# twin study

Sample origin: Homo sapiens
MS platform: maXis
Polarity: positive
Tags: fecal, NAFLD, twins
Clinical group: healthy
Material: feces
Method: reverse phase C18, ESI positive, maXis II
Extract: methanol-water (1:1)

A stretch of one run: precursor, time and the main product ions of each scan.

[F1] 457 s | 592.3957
123.076 74
150.065 203
151.075 773
152.084 138
205.097 133
301.153 362
316.204 99
416.364 999
417.369 237
590.436 106

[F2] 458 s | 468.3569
87.097 82
91.051 86
130.050 116
131.067 94
187.038 258
205.011 116
429.183 105
465.314 82
465.375 340
468.357 999

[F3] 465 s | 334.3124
81.070 59
91.056 82
98.056 77
105.071 131
124.111 85
137.130 67
152.106 77
306.321 85
317.313 121
334.312 999

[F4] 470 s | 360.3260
95.087 71
98.059 144
119.085 54
126.090 93
133.003 104
222.176 65
237.166 56
315.134 71
332.342 85
360.330 999

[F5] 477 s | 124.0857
116.968 47
124.086 999

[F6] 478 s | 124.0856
83.058 43
84.043 43
124.087 999

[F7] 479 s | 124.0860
123.075 110
124.033 60
124.086 999

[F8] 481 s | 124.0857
123.089 78
124.014 27
124.037 126
124.085 999

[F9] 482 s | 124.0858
83.059 111
124.086 999

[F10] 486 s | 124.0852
123.091 42
124.035 108
124.085 999

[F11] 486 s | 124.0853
83.058 33
107.011 58
124.086 999

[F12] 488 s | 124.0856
83.058 83
107.059 47
108.047 140
124.086 999

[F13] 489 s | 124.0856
82.062 51
83.060 46
98.001 44
107.061 53
124.086 999

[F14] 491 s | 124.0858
83.057 75
84.043 71
122.066 55
124.085 999

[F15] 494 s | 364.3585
109.106 134
125.135 89
139.098 48
170.031 65
201.021 55
254.107 93
364.354 999

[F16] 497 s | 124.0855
83.059 115
116.969 19
124.085 999

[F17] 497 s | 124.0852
83.059 105
124.084 999

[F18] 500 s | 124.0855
83.058 32
124.085 999

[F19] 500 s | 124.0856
123.090 113
124.036 76
124.085 999

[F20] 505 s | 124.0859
83.061 130
124.085 999

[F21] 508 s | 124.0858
83.059 43
124.085 999

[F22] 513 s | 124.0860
83.062 28
124.086 999

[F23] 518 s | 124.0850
83.057 67
84.053 19
116.973 18
124.085 999

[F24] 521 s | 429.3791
149.096 38
163.113 191
165.092 690
166.093 58
177.091 77
191.109 83
219.136 56
275.205 49
427.308 49
429.377 999

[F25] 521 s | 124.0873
123.080 85
124.088 999

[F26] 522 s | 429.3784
149.097 56
163.113 109
165.092 582
166.098 47
177.091 64
191.110 79
205.126 62
219.141 55
411.373 45
429.377 999

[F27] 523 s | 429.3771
163.113 122
165.092 663
166.096 41
177.092 70
191.108 81
205.125 107
219.140 48
275.206 34
411.372 30
429.379 999

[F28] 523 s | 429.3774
163.113 114
165.092 556
166.096 87
175.114 36
177.094 78
191.109 88
201.128 39
233.157 55
275.199 54
429.377 999

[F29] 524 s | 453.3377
115.042 33
187.037 683
188.041 66
205.046 44
451.270 29
453.339 999

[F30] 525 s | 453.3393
187.038 953
188.044 92
205.049 75
453.339 999

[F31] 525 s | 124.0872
83.060 29
124.088 999

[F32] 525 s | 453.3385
187.039 854
188.040 58
453.339 999

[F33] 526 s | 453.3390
187.038 999
188.041 114
205.048 96
453.340 909

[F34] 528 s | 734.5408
83.086 58
129.069 50
187.109 54
196.020 63
235.166 52
415.314 74
436.229 61
454.298 110
455.315 68
734.539 999

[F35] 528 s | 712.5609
213.166 46
339.271 147
414.304 999
415.308 201
710.540 63

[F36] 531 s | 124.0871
83.060 56
124.086 999

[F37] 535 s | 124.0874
83.059 42
124.086 999

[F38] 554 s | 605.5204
113.066 14
205.088 13
321.245 21
323.260 54
334.179 14
586.514 16
603.318 13
603.436 25
603.504 221
605.519 999

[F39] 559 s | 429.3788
163.111 72
165.091 745
166.094 69
177.091 101
191.107 69
205.119 140
219.139 111
317.256 44
427.307 54
429.376 999

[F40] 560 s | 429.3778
137.097 46
163.114 141
164.085 49
165.092 736
166.096 127
177.095 49
205.127 70
219.141 50
411.364 44
429.377 999

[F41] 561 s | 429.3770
163.113 119
164.087 39
165.092 634
166.096 52
177.090 55
191.107 58
205.124 94
219.140 56
233.161 40
429.377 999

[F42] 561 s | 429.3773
149.094 32
163.111 66
165.092 378
166.096 68
177.094 33
191.106 36
205.124 64
219.140 43
233.156 36
429.376 999

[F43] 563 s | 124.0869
83.059 70
124.087 999

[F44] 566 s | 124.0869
123.091 104
124.043 40
124.086 999

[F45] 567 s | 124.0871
83.058 39
97.072 28
124.088 999

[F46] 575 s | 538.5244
82.064 45
252.272 48
264.271 999
265.274 98
266.274 54
282.282 252
490.508 42
520.515 234

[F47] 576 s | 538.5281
81.070 45
96.080 41
252.268 136
256.265 67
264.271 999
265.270 68
282.281 199
520.513 270
521.509 71

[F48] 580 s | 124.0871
122.987 39
123.091 221
124.037 31
124.089 999

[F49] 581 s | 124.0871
107.061 112
124.087 999

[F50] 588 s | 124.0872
83.061 17
97.008 38
107.060 30
124.088 999

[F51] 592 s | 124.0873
83.065 21
124.088 999

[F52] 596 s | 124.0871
83.060 236
124.088 999

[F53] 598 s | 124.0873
83.060 73
124.088 999

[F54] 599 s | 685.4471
123.096 24
283.267 23
302.061 25
327.081 23
384.157 25
665.491 27
682.360 22
682.638 49
683.645 41
685.443 999

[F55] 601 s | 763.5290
97.076 153
101.072 999
126.024 140
148.004 95
205.165 140
284.930 116
357.270 95
464.291 98
667.850 113
701.524 189
